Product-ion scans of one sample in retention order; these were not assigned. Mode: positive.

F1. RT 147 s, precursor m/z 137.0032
(77.987 15%)
(86.004 28%)
(86.993 86%)
(88.001 8%)
(95.009 100%)
(95.998 64%)
(97.005 11%)
(102.951 5%)
(104.014 54%)
(116.006 15%)

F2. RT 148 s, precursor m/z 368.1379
(154.942 11%)
(218.045 48%)
(236.057 48%)
(248.056 69%)
(290.139 22%)
(304.117 100%)
(305.120 15%)
(309.096 10%)
(332.113 22%)
(350.120 14%)

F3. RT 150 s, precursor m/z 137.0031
(77.987 15%)
(86.004 18%)
(86.993 49%)
(95.009 100%)
(95.998 60%)
(97.002 6%)
(104.015 40%)
(108.011 10%)
(116.006 14%)
(125.011 9%)

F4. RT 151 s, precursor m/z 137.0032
(77.986 18%)
(86.002 30%)
(86.993 60%)
(87.985 8%)
(95.009 100%)
(95.999 80%)
(104.013 31%)
(107.988 7%)
(116.004 8%)
(125.009 8%)

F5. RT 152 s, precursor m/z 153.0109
(78.997 61%)
(97.007 100%)
(101.009 31%)
(110.019 56%)
(118.017 73%)
(123.009 55%)
(132.012 31%)
(139.001 36%)
(140.979 64%)
(141.019 40%)

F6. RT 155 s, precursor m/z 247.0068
(125.001 41%)
(143.014 44%)
(143.983 54%)
(153.893 38%)
(159.008 100%)
(168.917 42%)
(168.990 31%)
(171.903 71%)
(186.929 84%)
(187.001 86%)

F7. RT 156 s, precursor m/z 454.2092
(220.062 17%)
(232.061 10%)
(288.122 7%)
(334.130 67%)
(335.135 11%)
(352.142 41%)
(353.143 10%)
(436.199 100%)
(437.198 21%)
(454.207 8%)

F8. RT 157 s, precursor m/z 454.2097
(220.063 15%)
(222.075 8%)
(288.127 14%)
(334.131 95%)
(335.133 8%)
(352.141 34%)
(353.145 16%)
(436.199 100%)
(437.206 14%)
(454.205 14%)

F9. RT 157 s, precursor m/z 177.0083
(76.997 10%)
(86.003 26%)
(95.009 100%)
(96.004 35%)
(104.014 55%)
(105.013 11%)
(116.005 20%)
(117.003 12%)
(117.999 10%)
(147.007 12%)

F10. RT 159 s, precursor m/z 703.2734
(220.062 8%)
(334.129 93%)
(335.134 12%)
(352.141 100%)
(353.145 17%)

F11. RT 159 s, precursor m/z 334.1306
(101.949 14%)
(149.058 12%)
(162.060 11%)
(197.976 10%)
(204.065 13%)
(220.060 44%)
(232.063 19%)
(234.076 11%)
(288.124 16%)
(334.130 100%)

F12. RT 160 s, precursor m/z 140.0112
(80.991 24%)
(90.986 16%)
(97.008 67%)
(97.047 17%)
(99.004 100%)
(106.012 18%)
(124.964 26%)
(125.973 35%)
(126.871 16%)
(132.004 19%)

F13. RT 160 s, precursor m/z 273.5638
(79.018 15%)
(106.993 31%)
(123.005 25%)
(141.017 31%)
(157.011 100%)
(166.996 53%)
(185.007 30%)
(194.992 85%)
(213.002 41%)
(250.038 21%)

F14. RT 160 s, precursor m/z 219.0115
(97.003 6%)
(122.982 5%)
(140.994 7%)
(143.930 7%)
(143.981 39%)
(158.959 14%)
(159.008 100%)
(160.994 5%)
(201.000 7%)
(219.008 6%)

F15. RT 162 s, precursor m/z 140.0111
(79.983 17%)
(80.995 60%)
(95.012 19%)
(97.008 100%)
(99.003 78%)
(106.011 16%)
(115.018 17%)
(124.966 40%)
(125.001 27%)
(127.051 15%)

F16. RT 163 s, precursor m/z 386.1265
(91.054 8%)
(103.054 7%)
(176.071 5%)
(220.061 18%)
(232.062 33%)
(233.065 5%)
(322.108 6%)
(368.115 100%)
(369.117 17%)
(386.126 51%)

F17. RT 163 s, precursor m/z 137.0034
(77.988 19%)
(86.004 53%)
(86.993 60%)
(87.998 7%)
(95.009 100%)
(95.998 56%)
(97.003 9%)
(104.013 42%)
(108.013 12%)
(116.006 21%)

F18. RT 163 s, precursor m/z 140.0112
(78.997 36%)
(88.991 13%)
(90.985 16%)
(97.006 100%)
(99.004 92%)
(106.954 13%)
(106.968 17%)
(120.992 11%)
(122.965 12%)
(124.965 18%)

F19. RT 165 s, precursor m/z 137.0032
(77.987 20%)
(86.004 32%)
(86.993 87%)
(95.009 100%)
(95.998 51%)
(97.004 14%)
(104.014 62%)
(108.010 13%)
(116.006 17%)
(125.012 10%)

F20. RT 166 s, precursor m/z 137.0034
(76.998 7%)
(77.987 15%)
(86.004 22%)
(86.992 53%)
(87.997 5%)
(95.008 100%)
(96.000 31%)
(97.000 8%)
(104.015 30%)
(116.005 18%)

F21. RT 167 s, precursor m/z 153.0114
(78.991 23%)
(79.020 20%)
(90.982 18%)
(97.008 100%)
(104.993 15%)
(108.990 16%)
(109.014 25%)
(123.008 23%)
(138.999 24%)
(140.979 23%)

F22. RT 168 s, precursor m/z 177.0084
(86.002 23%)
(86.997 25%)
(95.009 100%)
(96.007 29%)
(97.003 13%)
(104.014 48%)
(116.006 16%)
(117.002 9%)
(117.999 10%)
(125.012 11%)

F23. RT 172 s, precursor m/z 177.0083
(86.004 28%)
(87.000 16%)
(95.009 100%)
(96.006 28%)
(97.002 10%)
(104.015 41%)
(116.006 18%)
(117.004 16%)
(118.001 9%)
(146.007 10%)

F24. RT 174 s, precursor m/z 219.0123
(99.002 12%)
(125.974 10%)
(134.064 13%)
(140.998 25%)
(143.984 26%)
(145.982 11%)
(158.957 16%)
(159.008 100%)
(164.075 8%)
(219.014 12%)

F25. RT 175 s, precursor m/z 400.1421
(91.053 7%)
(121.065 14%)
(148.052 6%)
(217.034 7%)
(231.055 6%)
(232.062 27%)
(322.108 13%)
(382.130 100%)
(383.135 18%)
(400.142 57%)

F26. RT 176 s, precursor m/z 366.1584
(79.021 7%)
(121.069 8%)
(143.991 7%)
(146.040 7%)
(203.112 10%)
(220.061 6%)
(232.062 7%)
(245.079 7%)
(348.145 100%)
(349.150 21%)

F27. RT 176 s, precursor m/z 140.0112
(78.996 39%)
(80.994 9%)
(88.994 15%)
(91.950 8%)
(97.009 65%)
(99.002 100%)
(99.070 11%)
(122.987 9%)
(124.964 8%)
(125.971 10%)

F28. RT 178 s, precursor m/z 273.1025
(79.021 46%)
(91.053 29%)
(104.016 25%)
(105.073 25%)
(141.015 38%)
(157.011 59%)
(166.997 59%)
(194.991 100%)
(213.003 33%)
(261.103 31%)

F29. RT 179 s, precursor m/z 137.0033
(77.990 16%)
(86.005 31%)
(86.993 56%)
(95.008 100%)
(95.999 59%)
(97.002 16%)
(102.952 6%)
(104.016 33%)
(116.006 27%)
(125.012 13%)

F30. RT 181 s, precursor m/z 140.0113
(78.997 22%)
(92.993 11%)
(97.004 80%)
(99.004 100%)
(101.993 15%)
(106.955 35%)
(117.013 12%)
(119.014 12%)
(124.965 49%)
(125.972 12%)

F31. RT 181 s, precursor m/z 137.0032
(77.987 32%)
(86.004 32%)
(86.993 81%)
(87.929 14%)
(95.009 92%)
(95.999 100%)
(99.006 11%)
(104.013 42%)
(109.990 8%)
(125.014 10%)

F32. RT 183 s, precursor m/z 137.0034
(77.987 14%)
(86.003 29%)
(86.992 66%)
(95.009 100%)
(95.997 64%)
(97.003 8%)
(102.951 8%)
(104.016 40%)
(116.005 12%)
(125.011 16%)

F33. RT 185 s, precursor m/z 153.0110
(88.991 16%)
(90.981 15%)
(97.008 100%)
(101.015 37%)
(104.995 27%)
(109.011 38%)
(110.020 50%)
(118.016 15%)
(122.969 42%)
(140.979 37%)

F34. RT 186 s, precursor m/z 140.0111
(78.998 68%)
(80.995 17%)
(90.986 27%)
(97.006 100%)
(99.002 95%)
(106.989 16%)
(110.009 31%)
(115.020 14%)
(118.994 15%)
(124.966 52%)

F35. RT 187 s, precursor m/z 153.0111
(78.995 46%)
(79.019 31%)
(88.993 13%)
(90.979 13%)
(97.006 100%)
(101.013 18%)
(104.994 10%)
(110.018 28%)
(118.014 19%)
(140.980 16%)

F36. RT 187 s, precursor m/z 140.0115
(78.995 66%)
(88.989 18%)
(90.974 28%)
(97.006 100%)
(97.913 28%)
(99.002 62%)
(111.957 19%)
(124.964 69%)
(125.000 18%)
(134.958 31%)

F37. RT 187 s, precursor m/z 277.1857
(79.050 7%)
(83.083 12%)
(95.086 10%)
(107.086 16%)
(184.125 8%)
(185.066 7%)
(190.105 7%)
(194.025 7%)
(231.178 9%)
(259.175 100%)

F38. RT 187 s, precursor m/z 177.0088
(86.003 34%)
(86.995 19%)
(95.009 100%)
(96.005 39%)
(104.014 45%)
(105.013 16%)
(116.006 30%)
(117.004 17%)
(118.000 12%)
(125.011 13%)

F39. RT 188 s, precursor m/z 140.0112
(78.996 21%)
(80.989 21%)
(97.007 50%)
(99.003 100%)
(108.013 12%)
(110.008 29%)
(117.015 23%)
(124.967 16%)
(125.972 17%)
(127.951 13%)

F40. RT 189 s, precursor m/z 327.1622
(173.066 10%)
(173.902 9%)
(188.923 10%)
(197.093 10%)
(229.125 15%)
(257.119 16%)
(284.105 21%)
(285.111 100%)
(286.103 9%)
(327.161 51%)

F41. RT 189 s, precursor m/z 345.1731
(142.079 13%)
(144.951 16%)
(159.119 16%)
(187.113 25%)
(257.118 24%)
(285.110 83%)
(299.148 12%)
(302.116 66%)
(303.126 17%)
(345.169 100%)

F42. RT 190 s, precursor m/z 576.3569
(81.069 21%)
(119.084 24%)
(131.085 22%)
(150.077 78%)
(173.133 21%)
(540.332 60%)
(541.339 20%)
(558.342 100%)
(559.343 24%)
(576.353 30%)

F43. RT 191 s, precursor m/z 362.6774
(97.990 100%)
(116.001 65%)
(140.002 34%)
(143.083 30%)
(158.012 31%)
(176.022 50%)
(242.072 47%)
(279.153 51%)
(315.235 67%)
(333.240 32%)

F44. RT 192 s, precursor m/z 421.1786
(213.095 10%)
(227.106 17%)
(231.102 11%)
(255.105 12%)
(283.100 34%)
(300.100 15%)
(301.107 27%)
(333.174 17%)
(343.156 100%)
(344.158 16%)

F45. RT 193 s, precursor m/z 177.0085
(86.003 31%)
(86.996 24%)
(95.009 100%)
(96.007 29%)
(97.004 13%)
(104.014 38%)
(108.995 13%)
(116.005 20%)
(117.003 15%)
(125.011 11%)

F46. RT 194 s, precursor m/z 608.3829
(81.067 25%)
(119.088 24%)
(131.087 28%)
(171.115 33%)
(201.017 25%)
(529.188 23%)
(540.337 39%)
(541.349 23%)
(558.347 100%)
(576.360 51%)

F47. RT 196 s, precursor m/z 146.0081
(86.004 39%)
(86.995 48%)
(89.967 43%)
(90.949 59%)
(95.008 100%)
(96.000 88%)
(104.017 65%)
(105.016 42%)
(108.957 41%)
(116.004 40%)

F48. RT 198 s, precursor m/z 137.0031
(77.988 27%)
(86.004 25%)
(86.993 71%)
(95.008 100%)
(95.998 91%)
(96.999 9%)
(104.015 49%)
(105.004 7%)
(116.005 8%)
(125.010 8%)

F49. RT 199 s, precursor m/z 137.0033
(72.990 5%)
(77.990 15%)
(86.003 33%)
(86.993 44%)
(95.009 100%)
(95.998 77%)
(97.002 11%)
(104.014 48%)
(116.006 22%)
(120.961 8%)

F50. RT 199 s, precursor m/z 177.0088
(86.004 21%)
(86.995 22%)
(95.009 100%)
(96.005 27%)
(104.014 58%)
(108.994 13%)
(116.005 24%)
(117.004 29%)
(117.999 11%)
(125.010 12%)

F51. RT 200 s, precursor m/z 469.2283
(79.020 16%)
(187.111 27%)
(243.103 22%)
(255.102 10%)
(270.125 12%)
(271.134 10%)
(295.170 6%)
(313.181 100%)
(314.185 15%)
(331.191 11%)

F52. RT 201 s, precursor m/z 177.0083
(86.003 27%)
(95.009 100%)
(96.006 25%)
(97.004 10%)
(104.015 47%)
(105.013 13%)
(116.006 19%)
(117.004 22%)
(118.000 10%)
(125.011 10%)

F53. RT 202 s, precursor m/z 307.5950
(74.930 47%)
(79.020 98%)
(152.993 27%)
(170.954 44%)
(188.958 48%)
(235.058 27%)
(250.034 41%)
(268.050 41%)
(286.060 100%)
(295.044 29%)

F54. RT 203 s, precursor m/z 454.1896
(91.053 4%)
(220.060 16%)
(232.061 18%)
(322.109 8%)
(324.123 3%)
(368.114 100%)
(369.118 16%)
(386.125 53%)
(387.129 8%)

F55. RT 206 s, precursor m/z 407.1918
(79.021 27%)
(97.064 6%)
(273.182 8%)
(287.167 23%)
(288.168 8%)
(301.180 9%)
(320.114 14%)
(329.177 100%)
(330.180 18%)
(338.127 10%)

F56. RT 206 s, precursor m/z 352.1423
(193.049 23%)
(221.044 79%)
(238.070 18%)
(239.055 82%)
(250.071 61%)
(264.086 39%)
(288.128 20%)
(306.135 100%)
(334.129 87%)
(352.146 53%)

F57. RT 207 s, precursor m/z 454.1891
(91.054 10%)
(205.052 7%)
(220.060 12%)
(232.060 14%)
(322.108 13%)
(324.133 5%)
(368.112 100%)
(369.115 19%)
(386.124 76%)
(387.128 15%)

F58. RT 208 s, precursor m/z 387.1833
(187.114 15%)
(188.967 18%)
(233.115 16%)
(248.968 11%)
(257.118 15%)
(271.102 13%)
(285.114 100%)
(317.175 19%)
(327.163 28%)
(345.167 25%)

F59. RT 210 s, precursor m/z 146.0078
(86.994 100%)
(90.947 59%)
(95.009 60%)
(95.993 30%)
(104.013 65%)
(108.958 34%)
(116.007 57%)
(134.920 47%)
(136.916 62%)
(139.971 32%)

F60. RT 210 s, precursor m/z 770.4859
(161.097 9%)
(165.128 27%)
(253.196 22%)
(271.208 10%)
(281.191 19%)
(299.202 93%)
(300.203 16%)
(317.213 33%)
(377.234 100%)
(378.236 20%)

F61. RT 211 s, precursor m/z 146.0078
(76.998 16%)
(86.005 14%)
(86.992 20%)
(90.946 18%)
(95.009 100%)
(95.997 15%)
(104.016 47%)
(116.921 18%)
(118.898 20%)
(134.920 22%)

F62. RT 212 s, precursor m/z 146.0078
(70.960 14%)
(77.987 14%)
(90.946 15%)
(95.010 100%)
(106.914 11%)
(116.906 31%)
(117.905 17%)
(118.923 13%)
(125.012 14%)
(136.915 15%)

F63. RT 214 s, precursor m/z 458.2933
(93.069 100%)
(96.043 56%)
(107.083 79%)
(135.118 70%)
(138.091 79%)
(149.130 39%)
(166.088 41%)
(232.136 39%)
(344.189 69%)
(440.275 55%)

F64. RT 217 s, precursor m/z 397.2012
(147.122 3%)
(207.095 4%)
(224.992 3%)
(234.000 3%)
(257.980 4%)
(259.139 4%)
(337.178 12%)
(338.181 7%)
(379.316 15%)
(397.199 100%)

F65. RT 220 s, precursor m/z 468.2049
(121.065 7%)
(231.054 5%)
(232.061 18%)
(233.064 3%)
(322.108 15%)
(340.119 8%)
(382.130 100%)
(383.133 16%)
(400.140 63%)
(401.146 9%)

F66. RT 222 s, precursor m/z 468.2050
(121.064 8%)
(231.052 5%)
(232.061 24%)
(233.066 4%)
(294.115 4%)
(322.107 17%)
(382.130 100%)
(383.136 23%)
(400.141 73%)
(401.148 13%)

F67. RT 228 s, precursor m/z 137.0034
(71.007 16%)
(76.996 14%)
(77.989 19%)
(86.003 18%)
(86.993 92%)
(87.989 12%)
(95.009 100%)
(95.999 74%)
(104.013 16%)
(116.005 24%)

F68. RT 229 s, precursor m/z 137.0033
(77.987 23%)
(86.003 18%)
(86.993 89%)
(87.929 16%)
(92.980 6%)
(95.009 61%)
(95.998 100%)
(97.002 18%)
(104.015 92%)
(116.006 16%)

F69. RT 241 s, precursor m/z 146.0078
(77.985 28%)
(86.004 13%)
(86.993 32%)
(87.996 19%)
(93.985 13%)
(95.008 100%)
(104.012 25%)
(113.022 11%)
(115.913 13%)
(116.908 12%)

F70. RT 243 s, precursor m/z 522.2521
(91.053 3%)
(220.060 17%)
(232.062 10%)
(322.108 10%)
(324.121 3%)
(340.121 12%)
(368.114 100%)
(369.118 17%)
(386.125 66%)
(387.128 15%)

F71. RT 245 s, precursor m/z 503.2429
(79.021 6%)
(123.121 12%)
(135.042 9%)
(149.022 8%)
(185.097 7%)
(188.124 7%)
(271.209 7%)
(321.182 12%)
(380.198 6%)
(503.239 100%)

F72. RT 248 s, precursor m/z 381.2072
(79.020 4%)
(83.014 4%)
(84.044 4%)
(128.071 4%)
(148.038 4%)
(208.123 4%)
(223.039 4%)
(268.058 6%)
(321.184 40%)
(381.204 100%)

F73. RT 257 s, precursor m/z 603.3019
(79.020 30%)
(135.081 5%)
(171.116 6%)
(177.128 8%)
(241.195 12%)
(283.205 26%)
(284.206 7%)
(301.217 100%)
(302.223 12%)
(343.229 7%)

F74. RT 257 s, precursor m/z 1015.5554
(145.026 3%)
(269.230 8%)
(491.279 100%)
(492.283 23%)
(547.267 17%)
(548.268 4%)

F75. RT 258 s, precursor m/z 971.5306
(145.026 4%)
(269.230 6%)
(491.278 100%)
(492.282 20%)
(503.243 15%)
(504.244 5%)

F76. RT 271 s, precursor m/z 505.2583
(119.084 3%)
(159.116 6%)
(171.117 5%)
(173.134 3%)
(185.133 7%)
(241.198 15%)
(301.215 5%)
(323.197 13%)
(341.211 4%)
(505.258 100%)

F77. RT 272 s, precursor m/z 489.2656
(155.085 4%)
(169.102 5%)
(173.134 3%)
(183.116 3%)
(187.149 3%)
(211.149 5%)
(225.164 5%)
(267.213 10%)
(285.221 17%)
(489.264 100%)

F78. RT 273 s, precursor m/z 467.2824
(155.086 17%)
(169.102 15%)
(171.116 12%)
(183.117 13%)
(197.134 15%)
(211.148 17%)
(225.165 14%)
(267.211 32%)
(285.223 100%)
(287.238 19%)

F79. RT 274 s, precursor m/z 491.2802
(129.070 7%)
(131.085 10%)
(145.102 12%)
(157.102 13%)
(171.117 10%)
(173.133 8%)
(217.156 10%)
(269.228 7%)
(287.241 13%)
(491.278 100%)

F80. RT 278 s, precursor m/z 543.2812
(79.020 18%)
(161.132 5%)
(185.133 6%)
(199.149 6%)
(239.181 4%)
(241.197 5%)
(255.212 13%)
(283.207 100%)
(284.211 16%)
(285.220 6%)

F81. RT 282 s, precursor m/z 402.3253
(82.029 14%)
(90.949 11%)
(100.039 68%)
(105.029 12%)
(148.078 29%)
(160.059 23%)
(178.072 100%)
(272.187 16%)
(290.195 90%)
(384.386 11%)

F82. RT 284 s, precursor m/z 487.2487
(95.085 4%)
(145.102 4%)
(159.117 5%)
(161.132 3%)
(185.133 4%)
(241.195 3%)
(255.207 3%)
(256.217 3%)
(283.206 11%)
(487.245 100%)

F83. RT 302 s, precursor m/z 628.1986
(91.057 24%)
(223.065 44%)
(225.043 84%)
(285.010 58%)
(297.086 19%)
(299.063 78%)
(355.073 100%)
(356.071 20%)
(359.029 25%)
(371.103 71%)

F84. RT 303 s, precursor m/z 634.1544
(97.061 1%)
(109.107 2%)
(158.967 2%)
(245.142 2%)
(284.824 3%)
(335.256 2%)
(358.070 2%)
(380.788 2%)
(434.111 1%)
(634.154 100%)

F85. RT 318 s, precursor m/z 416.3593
(79.020 100%)
(97.102 17%)
(110.106 8%)
(135.116 9%)
(142.121 15%)
(303.308 16%)
(321.316 15%)
(338.341 91%)
(339.342 12%)
(374.818 7%)

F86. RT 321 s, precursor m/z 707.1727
(91.057 1%)
(227.037 3%)
(287.012 2%)
(300.069 1%)
(301.059 1%)
(357.073 1%)
(359.067 1%)
(363.026 1%)
(374.116 1%)
(707.171 100%)

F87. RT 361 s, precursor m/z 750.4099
(333.066 4%)
(387.215 4%)
(653.316 3%)
(693.346 14%)
(694.354 4%)
(695.355 4%)
(709.384 100%)
(710.384 41%)
(711.381 34%)
(712.380 4%)

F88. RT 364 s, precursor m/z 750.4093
(331.149 4%)
(387.213 4%)
(693.352 14%)
(694.357 6%)
(695.355 5%)
(709.384 100%)
(710.386 36%)
(711.383 31%)
(712.388 3%)

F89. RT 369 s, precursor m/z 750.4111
(387.209 4%)
(653.321 5%)
(693.353 16%)
(694.361 6%)
(695.351 6%)
(709.384 100%)
(710.386 35%)
(711.378 30%)
(712.384 4%)

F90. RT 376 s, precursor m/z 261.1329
(79.023 9%)
(122.063 7%)
(124.936 10%)
(133.974 9%)
(170.997 17%)
(189.006 6%)
(189.091 11%)
(190.019 7%)
(194.010 26%)
(261.133 100%)

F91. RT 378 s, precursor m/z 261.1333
(79.021 4%)
(105.049 6%)
(107.076 4%)
(116.976 4%)
(132.062 7%)
(145.048 5%)
(154.950 5%)
(156.959 9%)
(170.998 12%)
(261.133 100%)

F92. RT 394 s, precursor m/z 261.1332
(80.064 5%)
(105.046 4%)
(135.004 5%)
(149.055 4%)
(156.963 8%)
(170.999 12%)
(172.960 6%)
(189.092 8%)
(243.226 4%)
(261.131 100%)

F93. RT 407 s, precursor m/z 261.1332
(124.939 23%)
(147.106 9%)
(154.944 13%)
(164.971 13%)
(170.993 18%)
(176.005 11%)
(220.131 8%)
(228.896 9%)
(238.874 8%)
(261.130 100%)

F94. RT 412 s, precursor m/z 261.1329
(92.948 9%)
(115.962 5%)
(142.067 4%)
(147.079 6%)
(162.095 5%)
(170.998 12%)
(173.961 5%)
(194.012 8%)
(230.859 5%)
(261.131 100%)

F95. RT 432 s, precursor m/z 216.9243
(145.071 100%)

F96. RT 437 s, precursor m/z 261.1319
(117.068 6%)
(121.058 6%)
(144.057 8%)
(146.075 10%)
(147.080 11%)
(156.966 5%)
(162.092 6%)
(170.999 9%)
(245.161 8%)
(261.130 100%)

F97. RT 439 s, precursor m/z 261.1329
(118.075 3%)
(139.075 3%)
(154.949 6%)
(164.953 4%)
(168.941 4%)
(170.992 7%)
(194.011 6%)
(238.880 4%)
(251.912 4%)
(261.132 100%)

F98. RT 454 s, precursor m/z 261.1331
(110.957 6%)
(119.046 5%)
(147.085 6%)
(161.099 10%)
(164.107 4%)
(177.086 5%)
(179.109 15%)
(190.988 5%)
(251.913 5%)
(261.132 100%)

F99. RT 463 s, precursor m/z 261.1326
(107.049 6%)
(119.085 6%)
(128.065 6%)
(135.092 6%)
(145.065 7%)
(146.078 7%)
(161.098 4%)
(173.104 5%)
(189.088 4%)
(261.131 100%)

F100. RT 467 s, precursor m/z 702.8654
(90.976 43%)
(158.963 37%)
(226.952 100%)
(294.937 12%)
(362.928 30%)
(430.917 26%)
(498.905 5%)

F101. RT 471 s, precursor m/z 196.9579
(85.943 18%)
(90.948 25%)
(95.047 19%)
(104.944 20%)
(119.959 26%)
(124.081 18%)
(132.961 19%)
(134.955 100%)
(136.919 19%)
(138.950 19%)

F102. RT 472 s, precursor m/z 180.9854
(74.952 42%)
(79.021 64%)
(90.947 37%)
(97.008 31%)
(108.959 45%)
(111.971 30%)
(122.938 32%)
(152.948 100%)
(153.958 51%)
(159.007 56%)

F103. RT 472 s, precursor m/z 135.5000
(71.928 47%)
(72.938 81%)
(86.993 90%)
(90.912 26%)
(90.947 100%)
(95.011 52%)
(95.999 66%)
(104.012 55%)
(116.909 22%)
(123.951 21%)

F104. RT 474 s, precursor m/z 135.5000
(72.937 36%)
(86.002 48%)
(86.992 37%)
(90.948 100%)
(95.010 84%)
(95.998 59%)
(100.944 17%)
(104.012 32%)
(108.955 18%)
(116.910 24%)

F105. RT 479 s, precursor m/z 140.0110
(78.996 70%)
(80.991 27%)
(97.008 100%)
(98.005 16%)
(99.003 97%)
(111.001 20%)
(118.992 12%)
(122.969 11%)
(124.965 58%)
(125.977 19%)

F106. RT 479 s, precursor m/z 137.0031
(76.999 7%)
(77.987 38%)
(86.002 41%)
(86.993 92%)
(87.928 8%)
(87.996 7%)
(95.008 100%)
(95.998 89%)
(97.005 10%)
(104.014 52%)

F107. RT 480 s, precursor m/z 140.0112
(78.998 20%)
(86.992 11%)
(88.992 12%)
(90.989 15%)
(97.006 100%)
(99.002 53%)
(117.014 19%)
(124.963 46%)
(125.977 16%)
(127.990 29%)

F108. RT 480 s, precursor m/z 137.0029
(76.997 11%)
(77.987 32%)
(86.003 28%)
(86.993 100%)
(87.998 7%)
(95.008 97%)
(95.998 79%)
(99.006 11%)
(104.014 54%)
(116.005 12%)

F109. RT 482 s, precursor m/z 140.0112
(78.997 33%)
(80.994 12%)
(97.007 100%)
(98.008 10%)
(99.004 80%)
(110.011 17%)
(110.999 12%)
(120.987 10%)
(122.974 13%)
(124.963 37%)

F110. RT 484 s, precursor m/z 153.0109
(78.996 31%)
(79.021 18%)
(90.947 18%)
(97.007 100%)
(101.013 14%)
(104.994 14%)
(110.017 16%)
(123.008 13%)
(140.980 24%)
(141.015 24%)

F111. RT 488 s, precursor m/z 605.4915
(152.947 95%)
(155.936 25%)
(170.957 86%)
(188.969 31%)
(247.928 16%)
(545.490 100%)
(545.988 31%)
(546.492 15%)
(565.971 20%)
(575.496 26%)

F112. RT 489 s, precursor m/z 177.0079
(86.004 38%)
(86.995 14%)
(95.009 100%)
(96.006 22%)
(97.005 14%)
(104.014 56%)
(116.006 23%)
(117.004 14%)
(125.011 14%)
(126.010 17%)

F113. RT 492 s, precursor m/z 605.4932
(137.924 20%)
(152.948 48%)
(155.934 22%)
(170.958 100%)
(188.969 23%)
(527.480 10%)
(545.487 76%)
(545.990 19%)
(565.962 12%)
(575.491 13%)

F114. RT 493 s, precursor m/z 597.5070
(154.984 15%)
(172.993 10%)
(451.487 10%)
(507.498 14%)
(519.493 38%)
(528.494 100%)
(528.996 25%)
(537.510 10%)
(565.968 12%)
(566.952 12%)

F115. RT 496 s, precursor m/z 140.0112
(78.998 64%)
(80.992 47%)
(90.987 18%)
(97.009 100%)
(99.004 93%)
(107.955 25%)
(110.011 30%)
(117.013 25%)
(124.966 18%)
(125.973 20%)

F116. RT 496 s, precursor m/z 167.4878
(79.020 39%)
(90.948 46%)
(97.008 33%)
(100.002 100%)
(101.999 74%)
(108.016 37%)
(109.006 32%)
(134.921 42%)
(134.957 74%)
(152.968 44%)

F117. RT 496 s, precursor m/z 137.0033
(77.990 17%)
(79.987 5%)
(86.002 15%)
(86.992 68%)
(94.946 4%)
(94.966 5%)
(95.010 62%)
(95.998 100%)
(104.014 15%)
(116.006 13%)

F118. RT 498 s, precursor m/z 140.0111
(78.996 53%)
(80.992 27%)
(81.018 11%)
(96.982 12%)
(97.008 100%)
(99.003 27%)
(101.010 10%)
(122.981 11%)
(124.961 17%)
(125.973 15%)

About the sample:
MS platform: Maxis II HD Bruker q-TOF
Run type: standard
Title: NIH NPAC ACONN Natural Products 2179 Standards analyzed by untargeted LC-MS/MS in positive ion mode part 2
